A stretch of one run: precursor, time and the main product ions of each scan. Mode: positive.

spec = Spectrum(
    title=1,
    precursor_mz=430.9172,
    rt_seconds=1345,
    data=[(90.9770, 62), (158.9649, 94), (226.9523, 100), (227.9550, 5), (429.3190, 33)]
)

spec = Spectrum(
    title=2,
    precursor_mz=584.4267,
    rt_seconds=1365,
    data=[(226.9516, 5), (242.9257, 4), (342.2022, 10), (343.2061, 4), (584.4269, 100)]
)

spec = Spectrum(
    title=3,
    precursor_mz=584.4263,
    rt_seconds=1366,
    data=[(242.9258, 4), (342.2028, 11), (343.2050, 3), (584.4266, 100)]
)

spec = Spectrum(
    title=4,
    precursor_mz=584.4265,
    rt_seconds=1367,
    data=[(242.9258, 8), (342.2026, 14), (584.4272, 100)]
)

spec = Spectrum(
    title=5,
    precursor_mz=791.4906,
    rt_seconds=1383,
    data=[(723.5027, 100), (724.5074, 41), (725.5108, 7)]
)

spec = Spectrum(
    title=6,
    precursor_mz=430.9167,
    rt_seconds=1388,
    data=[(90.9767, 63), (158.9642, 83), (226.9519, 100), (227.9565, 5), (429.3197, 29)]
)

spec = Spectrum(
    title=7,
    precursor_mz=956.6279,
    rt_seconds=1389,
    data=[(430.2176, 9), (444.2305, 14), (457.2389, 13), (458.2429, 9), (459.2188, 8), (485.2342, 11), (486.2050, 9), (503.2444, 20), (531.2388, 12), (591.2601, 100), (592.2632, 44), (869.5591, 33), (870.5595, 26), (956.6260, 24)]
)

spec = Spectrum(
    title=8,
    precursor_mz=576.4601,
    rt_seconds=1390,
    data=[(334.2365, 3), (576.4602, 100)]
)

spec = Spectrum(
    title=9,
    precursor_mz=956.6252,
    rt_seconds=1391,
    data=[(444.2299, 9), (457.2379, 10), (459.2173, 10), (460.2239, 9), (485.2338, 10), (503.2439, 16), (515.2438, 11), (531.2393, 12), (591.2607, 100), (592.2633, 41), (593.2675, 8), (869.5576, 29), (870.5606, 18), (956.6255, 26)]
)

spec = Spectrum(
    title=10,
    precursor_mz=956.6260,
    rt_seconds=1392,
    data=[(430.2147, 10), (444.2305, 13), (457.2393, 15), (458.2447, 8), (459.2188, 8), (485.2344, 13), (503.2441, 16), (515.2444, 10), (531.2392, 11), (591.2609, 100), (592.2644, 40), (869.5587, 28), (870.5620, 18), (956.6272, 24)]
)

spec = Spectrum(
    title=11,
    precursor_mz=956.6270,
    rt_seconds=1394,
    data=[(430.2147, 11), (457.2382, 14), (459.2180, 10), (460.2234, 9), (485.2337, 14), (503.2432, 20), (504.2465, 9), (515.2432, 10), (531.2385, 13), (591.2604, 100), (592.2639, 38), (869.5581, 32), (870.5618, 21), (956.6264, 23)]
)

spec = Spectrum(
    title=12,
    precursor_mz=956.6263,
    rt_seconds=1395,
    data=[(430.2143, 8), (444.2302, 11), (457.2379, 12), (458.2438, 9), (460.2248, 8), (485.2327, 11), (503.2435, 19), (515.2433, 10), (531.2389, 11), (591.2594, 100), (592.2629, 40), (869.5564, 27), (870.5596, 17), (956.6264, 23)]
)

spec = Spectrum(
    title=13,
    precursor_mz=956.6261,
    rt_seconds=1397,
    data=[(430.2142, 10), (444.2309, 12), (457.2383, 13), (459.2182, 10), (485.2342, 14), (503.2440, 20), (515.2433, 10), (531.2397, 12), (591.2607, 100), (592.2638, 38), (593.2669, 9), (869.5586, 29), (870.5614, 18), (956.6281, 23)]
)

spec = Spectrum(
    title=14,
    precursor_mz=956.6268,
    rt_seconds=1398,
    data=[(430.2149, 9), (444.2308, 10), (457.2386, 13), (459.2170, 10), (485.2335, 12), (503.2440, 18), (515.2438, 10), (531.2394, 12), (591.2605, 100), (592.2635, 39), (593.2668, 9), (869.5582, 28), (870.5613, 18), (956.6259, 23)]
)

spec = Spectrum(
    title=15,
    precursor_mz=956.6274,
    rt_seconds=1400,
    data=[(430.2160, 9), (444.2307, 11), (457.2395, 14), (458.2448, 9), (485.2343, 13), (486.2055, 9), (503.2446, 16), (515.2429, 10), (531.2401, 12), (591.2607, 100), (592.2640, 38), (869.5580, 29), (870.5615, 17), (956.6270, 20)]
)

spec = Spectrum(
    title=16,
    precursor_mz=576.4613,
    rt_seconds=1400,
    data=[(334.2347, 2), (576.4608, 100)]
)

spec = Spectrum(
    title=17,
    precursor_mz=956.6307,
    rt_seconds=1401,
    data=[(430.2152, 9), (444.2308, 10), (457.2391, 12), (459.2184, 9), (485.2338, 12), (503.2451, 18), (515.2444, 9), (531.2397, 13), (591.2607, 100), (592.2638, 37), (593.2672, 8), (869.5580, 28), (870.5625, 19), (956.6270, 22)]
)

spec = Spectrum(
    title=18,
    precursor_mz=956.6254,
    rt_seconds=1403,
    data=[(430.2155, 10), (444.2307, 13), (457.2387, 14), (459.2185, 10), (485.2338, 14), (486.2046, 9), (503.2441, 20), (515.2440, 10), (531.2397, 12), (591.2605, 100), (592.2637, 39), (869.5577, 30), (870.5616, 18), (956.6266, 21)]
)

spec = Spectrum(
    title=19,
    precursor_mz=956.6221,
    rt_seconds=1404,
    data=[(430.2163, 10), (444.2305, 11), (457.2389, 14), (459.2182, 9), (485.2341, 13), (503.2448, 19), (515.2447, 10), (531.2393, 12), (591.2611, 100), (592.2643, 37), (593.2670, 10), (869.5587, 28), (870.5610, 18), (956.6277, 22)]
)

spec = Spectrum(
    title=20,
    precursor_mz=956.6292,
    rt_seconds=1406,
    data=[(430.2153, 8), (444.2304, 11), (457.2379, 11), (458.2444, 8), (459.2168, 8), (485.2335, 12), (503.2440, 18), (515.2441, 9), (531.2390, 12), (591.2600, 100), (592.2630, 39), (869.5566, 29), (870.5607, 19), (956.6251, 22)]
)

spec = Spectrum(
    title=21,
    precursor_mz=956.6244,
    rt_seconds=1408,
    data=[(430.2148, 10), (444.2301, 12), (457.2387, 12), (458.2437, 8), (459.2175, 9), (485.2337, 15), (503.2442, 19), (515.2435, 10), (531.2391, 12), (591.2603, 100), (592.2637, 36), (869.5570, 27), (870.5604, 16), (956.6256, 23)]
)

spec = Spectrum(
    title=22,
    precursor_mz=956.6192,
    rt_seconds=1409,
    data=[(430.2148, 9), (444.2302, 10), (457.2383, 11), (459.2173, 8), (485.2333, 12), (503.2443, 15), (515.2438, 9), (531.2382, 11), (591.2601, 100), (592.2636, 34), (593.2665, 8), (869.5569, 28), (870.5609, 18), (956.6251, 20)]
)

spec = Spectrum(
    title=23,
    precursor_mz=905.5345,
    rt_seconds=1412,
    data=[(90.9769, 33), (226.9521, 24), (362.9268, 25), (430.9146, 33), (459.2187, 15), (479.1631, 17), (493.1794, 20), (494.1856, 22), (495.1922, 14), (567.2162, 18), (627.2360, 100), (628.2397, 46), (629.2350, 39), (905.5318, 23)]
)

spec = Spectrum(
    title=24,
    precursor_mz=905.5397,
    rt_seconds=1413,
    data=[(90.9769, 44), (226.9516, 31), (362.9261, 30), (430.9131, 28), (459.2158, 17), (479.1624, 22), (493.1785, 23), (494.1856, 27), (495.1930, 20), (567.2150, 18), (627.2371, 100), (628.2391, 41), (629.2360, 38), (905.5334, 24)]
)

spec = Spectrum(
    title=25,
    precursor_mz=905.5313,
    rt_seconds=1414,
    data=[(90.9767, 30), (226.9520, 24), (362.9271, 25), (430.9142, 21), (459.2178, 14), (479.1631, 15), (493.1776, 22), (494.1848, 23), (495.1904, 11), (567.2159, 16), (627.2367, 100), (628.2401, 39), (629.2358, 31), (905.5333, 22)]
)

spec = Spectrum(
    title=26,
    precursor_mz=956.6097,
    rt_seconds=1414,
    data=[(430.2153, 11), (444.2307, 13), (457.2388, 15), (458.2447, 9), (459.2177, 9), (485.2340, 12), (486.2052, 9), (503.2447, 19), (515.2435, 9), (531.2391, 12), (591.2606, 100), (592.2636, 38), (869.5588, 27), (870.5612, 17)]
)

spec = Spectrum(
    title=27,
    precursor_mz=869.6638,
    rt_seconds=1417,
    data=[(429.2069, 8), (430.2144, 11), (444.2307, 12), (459.2181, 14), (460.2241, 17), (461.2324, 15), (503.2435, 11), (505.2225, 7), (531.2396, 12), (533.2537, 12), (591.2603, 100), (592.2642, 46), (593.2737, 20), (869.6624, 40)]
)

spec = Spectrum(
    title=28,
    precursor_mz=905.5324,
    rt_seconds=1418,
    data=[(90.9769, 23), (158.9650, 11), (226.9523, 23), (362.9276, 23), (430.9145, 25), (459.2185, 12), (479.1642, 13), (493.1790, 20), (494.1843, 24), (567.2162, 24), (627.2366, 100), (628.2410, 42), (629.2344, 37), (905.5335, 18)]
)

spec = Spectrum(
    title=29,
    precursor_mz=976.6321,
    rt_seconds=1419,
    data=[(90.9767, 25), (226.9515, 17), (362.9278, 15), (430.9140, 19), (445.2031, 14), (459.2192, 14), (460.2253, 36), (461.2313, 22), (505.2234, 17), (591.2599, 19), (697.3264, 13), (698.3340, 34), (699.3383, 13), (976.6312, 100)]
)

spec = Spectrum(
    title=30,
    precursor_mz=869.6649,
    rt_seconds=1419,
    data=[(430.2139, 10), (433.2393, 9), (444.2289, 9), (445.2017, 11), (459.2177, 19), (460.2263, 25), (461.2336, 19), (503.2450, 11), (531.2388, 14), (533.2541, 16), (591.2606, 100), (592.2641, 41), (593.2740, 29), (869.6628, 61)]
)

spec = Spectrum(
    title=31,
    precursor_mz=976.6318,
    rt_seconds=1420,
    data=[(90.9769, 24), (158.9646, 12), (226.9515, 19), (362.9271, 13), (430.9153, 21), (445.2010, 19), (459.2171, 12), (460.2258, 32), (461.2313, 18), (505.2257, 13), (591.2595, 17), (698.3320, 36), (699.3379, 16), (976.6312, 100)]
)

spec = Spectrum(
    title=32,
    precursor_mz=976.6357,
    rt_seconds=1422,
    data=[(90.9766, 23), (158.9649, 13), (226.9522, 14), (362.9272, 14), (430.9142, 22), (445.2030, 19), (446.2074, 15), (459.2159, 13), (460.2257, 41), (461.2313, 21), (591.2590, 20), (698.3324, 40), (699.3376, 17), (976.6325, 100)]
)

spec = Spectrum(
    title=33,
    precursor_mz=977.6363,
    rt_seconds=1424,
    data=[(90.9768, 14), (226.9513, 16), (430.9150, 24), (434.2452, 15), (445.2033, 22), (446.2077, 17), (460.2261, 47), (461.2316, 35), (505.2225, 27), (591.2609, 38), (697.3267, 18), (698.3331, 51), (699.3365, 29), (977.6338, 100)]
)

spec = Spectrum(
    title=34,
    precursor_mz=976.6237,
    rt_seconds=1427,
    data=[(90.9769, 21), (158.9644, 18), (226.9519, 17), (362.9255, 13), (430.9138, 26), (445.2024, 16), (460.2249, 30), (461.2304, 24), (505.2232, 19), (591.2603, 20), (697.3253, 16), (698.3336, 38), (699.3348, 14), (976.6301, 100)]
)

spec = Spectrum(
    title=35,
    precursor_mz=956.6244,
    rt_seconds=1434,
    data=[(444.2315, 14), (457.2380, 19), (460.2250, 21), (485.2341, 25), (487.2114, 17), (503.2433, 19), (515.2429, 18), (560.2407, 13), (591.2598, 79), (592.2635, 33), (678.3289, 31), (679.3317, 14), (869.5588, 23), (956.6260, 100)]
)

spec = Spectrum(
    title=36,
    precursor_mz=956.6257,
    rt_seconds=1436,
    data=[(457.2386, 17), (460.2257, 18), (485.2330, 14), (487.2141, 16), (503.2440, 14), (515.2443, 13), (531.2375, 15), (591.2608, 66), (592.2650, 29), (678.3288, 29), (679.3320, 13), (869.5578, 17), (870.5610, 17), (956.6269, 100)]
)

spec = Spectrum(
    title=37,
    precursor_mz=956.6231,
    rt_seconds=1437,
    data=[(457.2379, 17), (460.2247, 26), (461.2317, 14), (485.2331, 20), (487.2119, 18), (503.2447, 16), (515.2440, 16), (531.2366, 13), (591.2598, 67), (592.2633, 27), (678.3285, 31), (869.5562, 20), (870.5605, 15), (956.6262, 100)]
)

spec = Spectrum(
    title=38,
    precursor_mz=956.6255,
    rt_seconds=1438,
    data=[(457.2385, 17), (460.2243, 21), (461.2304, 15), (485.2334, 23), (487.2108, 18), (503.2426, 17), (515.2426, 18), (531.2375, 16), (591.2601, 63), (592.2625, 26), (678.3281, 29), (679.3325, 15), (869.5561, 21), (956.6256, 100)]
)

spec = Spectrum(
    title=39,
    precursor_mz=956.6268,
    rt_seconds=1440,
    data=[(444.2297, 14), (457.2385, 20), (460.2245, 22), (461.2307, 19), (485.2336, 24), (487.2121, 20), (503.2433, 16), (515.2445, 15), (531.2360, 15), (591.2598, 70), (592.2632, 26), (678.3279, 35), (869.5567, 21), (956.6246, 100)]
)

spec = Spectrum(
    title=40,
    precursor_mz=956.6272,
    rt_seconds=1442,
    data=[(444.2299, 12), (457.2379, 18), (460.2245, 20), (461.2303, 13), (485.2332, 21), (487.2120, 17), (503.2429, 14), (515.2435, 16), (591.2604, 64), (592.2625, 26), (678.3277, 29), (869.5564, 21), (870.5604, 13), (956.6251, 100)]
)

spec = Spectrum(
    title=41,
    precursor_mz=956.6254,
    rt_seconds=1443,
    data=[(444.2298, 16), (457.2385, 21), (459.2170, 15), (460.2252, 22), (485.2327, 24), (487.2119, 19), (503.2436, 20), (515.2437, 20), (531.2360, 14), (591.2592, 62), (592.2626, 28), (678.3276, 33), (869.5566, 21), (956.6248, 100)]
)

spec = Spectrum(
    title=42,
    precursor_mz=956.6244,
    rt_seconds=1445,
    data=[(457.2386, 17), (460.2249, 19), (461.2310, 13), (485.2331, 23), (487.2111, 19), (503.2430, 14), (515.2435, 15), (591.2609, 63), (592.2628, 26), (678.3276, 29), (679.3305, 14), (869.5577, 17), (870.5606, 12), (956.6253, 100)]
)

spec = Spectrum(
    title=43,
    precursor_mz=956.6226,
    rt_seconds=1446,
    data=[(457.2377, 15), (460.2243, 19), (461.2305, 14), (485.2325, 21), (486.2362, 13), (487.2118, 16), (503.2425, 15), (515.2431, 14), (591.2604, 71), (592.2633, 28), (678.3283, 33), (679.3312, 14), (869.5566, 19), (956.6249, 100)]
)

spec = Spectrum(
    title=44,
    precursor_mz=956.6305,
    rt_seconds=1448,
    data=[(457.2382, 22), (460.2244, 23), (461.2314, 14), (485.2327, 21), (486.2369, 13), (487.2119, 17), (503.2432, 16), (515.2436, 15), (591.2598, 62), (592.2632, 21), (678.3283, 31), (679.3311, 14), (869.5570, 20), (956.6254, 100)]
)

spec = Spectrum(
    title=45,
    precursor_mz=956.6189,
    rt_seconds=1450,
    data=[(457.2387, 19), (460.2252, 22), (461.2310, 16), (485.2328, 27), (487.2119, 15), (503.2445, 14), (515.2432, 16), (531.2381, 14), (591.2606, 67), (592.2634, 26), (678.3286, 32), (679.3312, 14), (869.5578, 21), (956.6263, 100)]
)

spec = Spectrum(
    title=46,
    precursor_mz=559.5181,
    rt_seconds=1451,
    data=[(559.5175, 100)]
)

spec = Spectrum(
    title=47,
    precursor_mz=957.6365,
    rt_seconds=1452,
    data=[(444.2303, 20), (457.2384, 27), (458.2433, 20), (460.2249, 30), (461.2302, 21), (485.2327, 32), (487.2124, 21), (503.2432, 25), (515.2448, 20), (591.2603, 91), (592.2632, 38), (678.3289, 45), (869.5572, 25), (957.6293, 100)]
)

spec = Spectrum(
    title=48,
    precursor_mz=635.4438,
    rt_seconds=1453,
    data=[(90.9767, 20), (158.9643, 8), (226.9517, 100), (362.9259, 7), (579.3789, 5), (605.3940, 5), (633.4541, 8), (635.4441, 36)]
)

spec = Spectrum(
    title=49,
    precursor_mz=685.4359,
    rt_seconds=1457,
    data=[(685.4345, 100)]
)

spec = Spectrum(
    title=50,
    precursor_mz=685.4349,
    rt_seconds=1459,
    data=[(685.4352, 100)]
)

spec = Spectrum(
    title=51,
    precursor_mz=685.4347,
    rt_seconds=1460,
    data=[(685.4342, 100)]
)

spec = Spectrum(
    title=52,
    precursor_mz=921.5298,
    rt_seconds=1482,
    data=[(522.1794, 8), (523.1877, 8), (537.2050, 17), (625.2205, 100), (626.2234, 42), (627.2194, 32), (628.2217, 10), (642.2241, 9), (643.2305, 34), (644.2326, 13), (645.2284, 15), (903.5167, 13), (904.5193, 12), (921.5279, 7)]
)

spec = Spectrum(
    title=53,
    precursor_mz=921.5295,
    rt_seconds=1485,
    data=[(522.1805, 7), (537.2048, 11), (625.2207, 100), (626.2234, 42), (627.2188, 34), (628.2214, 11), (642.2225, 8), (643.2305, 39), (644.2338, 17), (645.2298, 12), (903.5163, 15), (904.5190, 11), (905.5178, 8), (921.5302, 7)]
)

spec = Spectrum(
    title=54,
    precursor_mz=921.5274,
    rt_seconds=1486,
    data=[(522.1780, 6), (523.1885, 6), (537.2045, 11), (625.2207, 100), (626.2240, 35), (627.2186, 33), (628.2222, 10), (643.2306, 35), (644.2333, 15), (645.2297, 12), (903.5180, 18), (904.5204, 12), (905.5187, 9), (921.5276, 8)]
)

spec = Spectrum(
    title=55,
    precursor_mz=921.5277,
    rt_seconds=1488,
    data=[(522.1818, 7), (523.1864, 7), (537.2057, 15), (625.2207, 100), (626.2233, 39), (627.2190, 34), (628.2213, 11), (643.2298, 35), (644.2331, 14), (645.2303, 10), (903.5186, 15), (904.5217, 10), (905.5188, 7), (921.5261, 7)]
)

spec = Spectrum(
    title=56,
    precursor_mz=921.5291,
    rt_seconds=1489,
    data=[(522.1788, 7), (523.1857, 7), (537.2049, 13), (625.2217, 100), (626.2246, 38), (627.2196, 34), (628.2229, 10), (643.2327, 37), (644.2343, 16), (645.2311, 11), (903.5172, 19), (904.5216, 11), (905.5178, 8), (921.5276, 7)]
)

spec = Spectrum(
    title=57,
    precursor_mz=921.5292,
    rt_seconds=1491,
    data=[(522.1808, 8), (537.2050, 14), (625.2205, 100), (626.2238, 40), (627.2192, 35), (628.2209, 10), (642.2228, 7), (643.2313, 37), (644.2338, 14), (645.2297, 12), (903.5181, 17), (904.5209, 10), (905.5151, 7), (921.5269, 7)]
)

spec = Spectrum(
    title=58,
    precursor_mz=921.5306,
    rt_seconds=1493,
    data=[(522.1802, 7), (523.1877, 7), (537.2048, 16), (625.2211, 100), (626.2241, 37), (627.2195, 32), (628.2211, 8), (643.2318, 38), (644.2335, 17), (645.2294, 11), (903.5193, 15), (904.5215, 10), (905.5197, 9), (921.5284, 7)]
)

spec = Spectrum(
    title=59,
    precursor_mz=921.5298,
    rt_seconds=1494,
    data=[(483.2164, 6), (523.1871, 6), (537.2044, 15), (625.2208, 100), (626.2234, 38), (627.2194, 33), (628.2209, 11), (643.2310, 35), (644.2350, 17), (645.2288, 12), (903.5176, 17), (904.5190, 11), (905.5182, 7), (921.5292, 8)]
)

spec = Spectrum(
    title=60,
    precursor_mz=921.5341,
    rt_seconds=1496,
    data=[(483.2187, 7), (537.2057, 15), (625.2219, 100), (626.2245, 35), (627.2213, 34), (628.2233, 9), (642.2234, 7), (643.2317, 36), (644.2340, 14), (645.2297, 14), (903.5184, 17), (904.5218, 12), (905.5208, 7), (921.5292, 8)]
)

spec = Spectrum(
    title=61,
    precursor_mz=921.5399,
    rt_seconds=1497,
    data=[(509.1724, 7), (523.1893, 6), (537.2059, 14), (625.2220, 100), (626.2250, 42), (627.2216, 36), (628.2233, 9), (643.2314, 36), (644.2352, 13), (645.2295, 13), (903.5187, 14), (904.5223, 9), (905.5202, 7), (921.5287, 6)]
)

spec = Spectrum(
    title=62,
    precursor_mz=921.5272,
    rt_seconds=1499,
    data=[(483.2184, 6), (523.1872, 6), (537.2054, 15), (625.2220, 100), (626.2247, 40), (627.2203, 35), (628.2223, 11), (643.2322, 35), (644.2350, 17), (645.2313, 16), (903.5185, 16), (904.5236, 9), (905.5174, 9), (921.5308, 6)]
)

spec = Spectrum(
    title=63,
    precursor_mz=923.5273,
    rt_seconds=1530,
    data=[(522.1783, 10), (523.1868, 11), (537.2048, 22), (538.2080, 10), (625.2202, 24), (626.2217, 9), (627.2172, 10), (642.2218, 12), (643.2294, 100), (644.2325, 49), (645.2294, 41), (646.2292, 12), (921.5284, 30), (923.5284, 27)]
)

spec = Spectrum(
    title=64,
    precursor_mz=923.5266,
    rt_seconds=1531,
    data=[(522.1805, 7), (523.1870, 10), (537.2047, 17), (538.2078, 8), (625.2197, 24), (626.2228, 10), (627.2196, 11), (642.2220, 11), (643.2307, 100), (644.2319, 45), (645.2281, 45), (646.2319, 15), (921.5269, 34), (923.5287, 21)]
)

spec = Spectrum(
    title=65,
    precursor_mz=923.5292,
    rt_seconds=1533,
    data=[(522.1805, 12), (523.1880, 10), (537.2040, 23), (538.2050, 9), (625.2194, 22), (626.2224, 12), (627.2180, 11), (642.2234, 14), (643.2303, 100), (644.2321, 58), (645.2296, 50), (646.2299, 14), (921.5269, 39), (923.5260, 27)]
)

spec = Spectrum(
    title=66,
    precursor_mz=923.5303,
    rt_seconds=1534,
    data=[(522.1807, 10), (523.1862, 11), (537.2048, 24), (539.2003, 9), (625.2203, 24), (626.2243, 12), (627.2200, 11), (642.2231, 12), (643.2297, 100), (644.2324, 45), (645.2291, 47), (646.2306, 20), (921.5270, 39), (923.5264, 29)]
)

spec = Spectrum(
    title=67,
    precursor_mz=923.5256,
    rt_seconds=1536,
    data=[(509.1708, 12), (522.1790, 15), (523.1870, 12), (537.2048, 32), (539.2026, 13), (625.2195, 25), (627.2205, 16), (642.2225, 12), (643.2310, 100), (644.2332, 47), (645.2299, 41), (646.2328, 16), (921.5273, 42), (923.5308, 27)]
)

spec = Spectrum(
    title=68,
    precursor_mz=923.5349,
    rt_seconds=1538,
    data=[(495.1567, 9), (523.1864, 11), (537.2034, 18), (539.2021, 9), (625.2196, 21), (626.2225, 12), (627.2186, 11), (642.2227, 13), (643.2307, 100), (644.2336, 41), (645.2300, 44), (646.2305, 18), (921.5276, 40), (923.5271, 26)]
)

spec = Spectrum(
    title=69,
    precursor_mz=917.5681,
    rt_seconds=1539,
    data=[(465.2267, 68), (466.2305, 17), (479.2423, 23), (488.2180, 17), (491.2063, 36), (503.2426, 73), (504.2465, 23), (521.2532, 16), (639.2793, 48), (640.2829, 19), (643.2301, 36), (885.5504, 61), (886.5522, 42), (917.5762, 100)]
)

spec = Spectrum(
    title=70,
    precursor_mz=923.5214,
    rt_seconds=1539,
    data=[(522.1810, 12), (523.1866, 14), (537.2039, 22), (539.2019, 11), (625.2200, 20), (626.2220, 11), (627.2187, 11), (642.2227, 14), (643.2310, 100), (644.2330, 50), (645.2292, 45), (646.2316, 18), (921.5268, 38), (923.5259, 25)]
)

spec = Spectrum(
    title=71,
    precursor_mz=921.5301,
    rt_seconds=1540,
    data=[(504.2473, 11), (523.1869, 13), (537.2050, 24), (538.2068, 10), (625.2205, 25), (626.2237, 10), (642.2234, 13), (643.2308, 100), (644.2336, 38), (645.2305, 33), (646.2298, 11), (887.5580, 11), (919.5836, 20), (921.5281, 49)]
)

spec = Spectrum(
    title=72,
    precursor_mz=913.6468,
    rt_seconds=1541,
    data=[(420.2307, 26), (447.2165, 18), (465.2275, 85), (479.2440, 28), (488.2184, 23), (491.2068, 51), (503.2432, 92), (521.2537, 17), (537.2483, 17), (579.2590, 16), (639.2786, 62), (845.6602, 29), (857.5545, 18), (885.5505, 100)]
)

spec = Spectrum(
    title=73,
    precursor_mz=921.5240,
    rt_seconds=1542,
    data=[(495.1569, 8), (522.1812, 8), (523.1859, 8), (537.2045, 15), (625.2199, 25), (626.2222, 9), (642.2218, 10), (643.2303, 100), (644.2325, 38), (645.2286, 34), (646.2310, 9), (887.5585, 10), (919.5820, 16), (921.5272, 39)]
)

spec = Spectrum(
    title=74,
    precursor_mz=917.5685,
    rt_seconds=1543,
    data=[(420.2293, 17), (465.2271, 65), (466.2304, 18), (479.2419, 21), (491.2068, 34), (503.2435, 68), (504.2456, 22), (579.2592, 16), (639.2797, 51), (640.2836, 20), (643.2304, 42), (885.5504, 69), (886.5537, 43), (917.5768, 100)]
)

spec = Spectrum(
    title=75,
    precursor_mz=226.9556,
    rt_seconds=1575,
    data=[(90.9767, 100), (162.9925, 11), (164.9908, 5), (172.9884, 7)]
)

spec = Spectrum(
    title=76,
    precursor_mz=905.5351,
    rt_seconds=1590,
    data=[(459.2179, 19), (460.2234, 15), (479.1639, 24), (480.1700, 13), (493.1788, 23), (494.1870, 30), (495.1928, 19), (567.2169, 40), (568.2203, 16), (569.2147, 12), (627.2371, 48), (628.2407, 22), (629.2382, 14), (905.5363, 100)]
)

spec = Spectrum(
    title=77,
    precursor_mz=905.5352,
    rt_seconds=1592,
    data=[(459.2188, 25), (479.1636, 29), (480.1690, 15), (493.1800, 27), (494.1869, 32), (495.1916, 22), (567.2164, 46), (568.2198, 17), (569.2140, 14), (626.2302, 13), (627.2367, 57), (628.2397, 17), (629.2357, 18), (905.5347, 100)]
)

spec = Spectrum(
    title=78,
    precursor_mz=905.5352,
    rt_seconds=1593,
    data=[(459.2172, 22), (479.1629, 25), (493.1785, 23), (494.1858, 32), (495.1906, 20), (539.1841, 12), (567.2162, 44), (568.2181, 16), (569.2133, 15), (626.2288, 12), (627.2369, 54), (628.2395, 20), (629.2357, 20), (905.5342, 100)]
)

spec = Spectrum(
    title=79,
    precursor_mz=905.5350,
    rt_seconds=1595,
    data=[(459.2183, 25), (460.2243, 14), (479.1635, 26), (480.1685, 15), (493.1794, 27), (494.1866, 37), (495.1922, 25), (567.2165, 48), (568.2195, 16), (569.2144, 18), (627.2371, 62), (628.2396, 22), (629.2361, 18), (905.5352, 100)]
)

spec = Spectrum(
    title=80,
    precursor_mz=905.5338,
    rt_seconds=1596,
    data=[(459.2186, 26), (460.2237, 15), (479.1638, 30), (480.1692, 16), (493.1794, 29), (494.1858, 41), (495.1926, 26), (567.2165, 48), (568.2190, 20), (569.2148, 16), (627.2374, 59), (628.2393, 25), (629.2354, 21), (905.5355, 100)]
)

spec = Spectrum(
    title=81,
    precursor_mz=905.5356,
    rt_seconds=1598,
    data=[(459.2186, 24), (460.2242, 16), (479.1639, 31), (480.1688, 17), (493.1796, 30), (494.1870, 42), (495.1917, 29), (567.2165, 51), (568.2193, 19), (569.2153, 15), (627.2374, 56), (628.2397, 25), (629.2358, 20), (905.5357, 100)]
)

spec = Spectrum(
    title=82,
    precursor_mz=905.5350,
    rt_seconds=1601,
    data=[(459.2182, 24), (479.1641, 27), (480.1692, 15), (493.1793, 26), (494.1864, 36), (495.1916, 24), (567.2168, 49), (568.2202, 17), (569.2144, 16), (626.2302, 14), (627.2376, 59), (628.2401, 22), (629.2371, 19), (905.5357, 100)]
)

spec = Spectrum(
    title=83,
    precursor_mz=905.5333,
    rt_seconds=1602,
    data=[(459.2180, 25), (479.1638, 34), (480.1689, 16), (493.1796, 28), (494.1866, 38), (495.1919, 27), (496.1877, 13), (567.2164, 50), (568.2202, 20), (569.2150, 18), (627.2371, 61), (628.2399, 25), (629.2364, 20), (905.5354, 100)]
)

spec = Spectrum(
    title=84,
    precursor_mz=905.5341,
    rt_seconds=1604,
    data=[(459.2177, 23), (479.1632, 29), (480.1684, 18), (493.1789, 25), (494.1859, 35), (495.1915, 27), (539.1845, 13), (567.2158, 49), (568.2193, 18), (569.2142, 15), (627.2369, 60), (628.2391, 24), (629.2352, 20), (905.5349, 100)]
)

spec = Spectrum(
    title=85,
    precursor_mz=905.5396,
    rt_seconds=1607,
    data=[(459.2185, 21), (479.1639, 28), (480.1692, 15), (493.1797, 25), (494.1864, 34), (495.1924, 23), (567.2170, 47), (568.2198, 18), (569.2147, 16), (626.2296, 14), (627.2375, 61), (628.2401, 25), (629.2358, 19), (905.5355, 100)]
)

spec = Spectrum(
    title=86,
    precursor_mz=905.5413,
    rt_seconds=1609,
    data=[(459.2180, 20), (479.1642, 26), (480.1688, 15), (493.1802, 26), (494.1871, 32), (495.1918, 23), (567.2169, 51), (568.2203, 17), (569.2153, 16), (626.2304, 14), (627.2378, 63), (628.2402, 25), (629.2362, 21), (905.5359, 100)]
)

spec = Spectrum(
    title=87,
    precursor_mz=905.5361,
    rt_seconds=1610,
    data=[(459.2181, 23), (479.1643, 30), (480.1697, 17), (493.1799, 29), (494.1866, 37), (495.1920, 26), (567.2166, 54), (568.2202, 17), (569.2147, 17), (626.2302, 14), (627.2375, 62), (628.2402, 23), (629.2364, 21), (905.5356, 100)]
)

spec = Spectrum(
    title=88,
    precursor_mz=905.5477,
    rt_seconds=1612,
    data=[(459.2182, 20), (479.1642, 26), (480.1694, 13), (493.1803, 22), (494.1868, 33), (495.1923, 24), (567.2170, 47), (568.2198, 17), (569.2152, 15), (626.2300, 14), (627.2372, 64), (628.2394, 24), (629.2360, 21), (905.5351, 100)]
)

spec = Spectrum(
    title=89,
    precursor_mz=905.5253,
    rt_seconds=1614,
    data=[(459.2185, 21), (479.1642, 26), (480.1691, 15), (493.1794, 26), (494.1867, 36), (495.1920, 23), (539.1853, 13), (567.2163, 49), (568.2196, 17), (569.2141, 15), (627.2368, 62), (628.2390, 25), (629.2360, 20), (905.5347, 100)]
)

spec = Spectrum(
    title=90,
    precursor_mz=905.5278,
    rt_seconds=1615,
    data=[(459.2179, 24), (460.2236, 14), (479.1636, 29), (480.1691, 16), (493.1790, 28), (494.1859, 39), (495.1915, 27), (567.2163, 51), (568.2193, 17), (569.2142, 16), (627.2372, 61), (628.2393, 25), (629.2350, 21), (905.5342, 100)]
)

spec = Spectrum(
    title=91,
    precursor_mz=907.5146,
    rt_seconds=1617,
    data=[(459.2180, 23), (479.1642, 27), (480.1693, 17), (493.1797, 25), (494.1869, 36), (495.1917, 24), (496.1857, 16), (567.2168, 49), (568.2198, 21), (569.2153, 21), (627.2377, 66), (628.2396, 32), (629.2361, 30), (905.5359, 100)]
)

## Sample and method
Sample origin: Pseudo-nitzschia multistriata
Mass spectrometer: Bruker Daltonics maXis series
Study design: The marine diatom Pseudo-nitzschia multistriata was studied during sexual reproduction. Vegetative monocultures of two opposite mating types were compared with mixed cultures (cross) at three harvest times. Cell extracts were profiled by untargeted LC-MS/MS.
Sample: material: cell pellet endo-metabolites; medium: artificial sea water
Project: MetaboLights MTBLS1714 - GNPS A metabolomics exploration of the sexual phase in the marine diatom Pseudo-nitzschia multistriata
